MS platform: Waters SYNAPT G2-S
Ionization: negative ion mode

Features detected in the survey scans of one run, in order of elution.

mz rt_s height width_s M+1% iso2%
925.493 597 1.2e3 48 - -
903.516 597 1.1e3 33 - -
777.416 597 9.4e2 33 - -
849.537 597 7.8e2 42 - -
689.554 597 4.4e2 5 - -
676.344 598 9.1e2 40 - -
907.555 598 7.6e2 34 - -
800.544 598 7.4e2 48 - -
716.594 598 6.4e2 18 - -
840.532 598 5.9e2 28 - -
642.361 598 4.6e2 11 - -
838.533 599 1.1e3 6 - -
880.522 599 9.4e2 53 - -
809.545 599 8.4e2 6 - -
871.568 599 8.0e2 36 - -
677.523 599 6.1e2 22 - -
906.554 599 5.9e2 22 - -
801.568 599 4.8e2 6 - -
732.371 600 1.0e3 24 - -
878.506 600 1.0e3 37 - -
877.550 600 8.7e2 26 - -
779.402 600 8.1e2 12 - -
789.414 600 6.1e2 12 - -
749.578 600 5.0e2 7 - -
767.526 600 4.6e2 18 - -
943.505 600 4.3e2 4 - -
856.513 601 1.4e3 35 - -
983.526 601 1.3e3 28 - -
717.510 601 1.1e3 34 - -
435.250 601 9.6e2 21 - -
535.306 601 8.7e2 15 - -
662.329 601 8.6e2 28 - -
822.546 601 8.1e2 18 - -
819.595 601 6.0e2 6 - -
717.521 602 1.4e3 15 - -
483.299 602 1.2e3 4 - -
788.532 602 1.0e3 80 - -
909.492 602 9.3e2 49 - -
778.571 602 9.3e2 10 - -
792.543 602 6.5e2 13 - -
636.350 602 6.4e2 27 - -
850.560 602 5.2e2 8 - -
419.256 602 5.2e2 17 - -
706.469 602 4.9e2 7 - -
309.174 602 4.4e2 7 - -
712.490 602 4.4e2 19 - -
774.416 602 3.5e2 6 - -
760.510 603 1.3e3 8 - -
927.542 603 1.3e3 18 - -
466.299 603 9.9e2 8 - -
878.549 603 9.5e2 12 79 -
826.562 603 9.4e2 9 - -
881.520 603 7.0e2 18 - -
815.542 603 6.4e2 11 - -
657.543 603 4.9e2 9 - -
770.566 603 4.8e2 22 - -
930.538 604 1.1e3 70 - -
770.504 604 8.7e2 58 - -
736.517 604 7.9e2 45 - -
945.491 604 5.8e2 12 - -
821.555 604 5.6e2 9 - -
749.384 604 5.5e2 12 - -
688.490 604 5.4e2 12 - -
297.243 604 4.6e2 9 - -
875.523 604 4.5e2 8 - -
870.553 606 1.1e3 34 - -
495.308 606 8.6e2 54 - -
910.454 606 7.5e2 10 - -
926.497 606 7.4e2 33 - -
887.464 606 7.2e2 25 - -
813.531 606 6.2e2 11 - -
818.592 606 5.7e2 15 - -
819.535 606 5.6e2 15 - -
690.361 606 5.5e2 11 - -
845.672 606 5.0e2 8 - -
749.520 607 1.5e3 20 38 -
848.535 607 1.5e3 103 - -
1021.521 607 9.1e2 55 - -
807.528 607 5.8e2 10 - -
746.389 607 5.6e2 14 - -
654.359 607 4.7e2 8 - -
865.508 608 1.3e3 9 - -
843.539 608 1.2e3 16 - -
365.236 608 1.1e3 9 - -
715.490 608 6.6e2 14 - -
762.512 609 8.9e2 9 - -
803.561 609 8.0e2 10 - -
823.559 609 7.4e2 23 - -
353.215 609 6.7e2 6 - -
925.500 609 6.7e2 16 - -
815.501 609 6.4e2 6 - -
825.547 609 5.6e2 19 - -
707.394 609 5.5e2 17 - -
479.296 610 9.4e2 10 - -
766.519 610 8.3e2 35 - -
669.347 610 5.5e2 14 - -
918.542 610 5.1e2 15 - -
646.328 610 4.6e2 20 - -
853.508 610 4.3e2 13 - -
895.558 611 1.4e3 17 - -
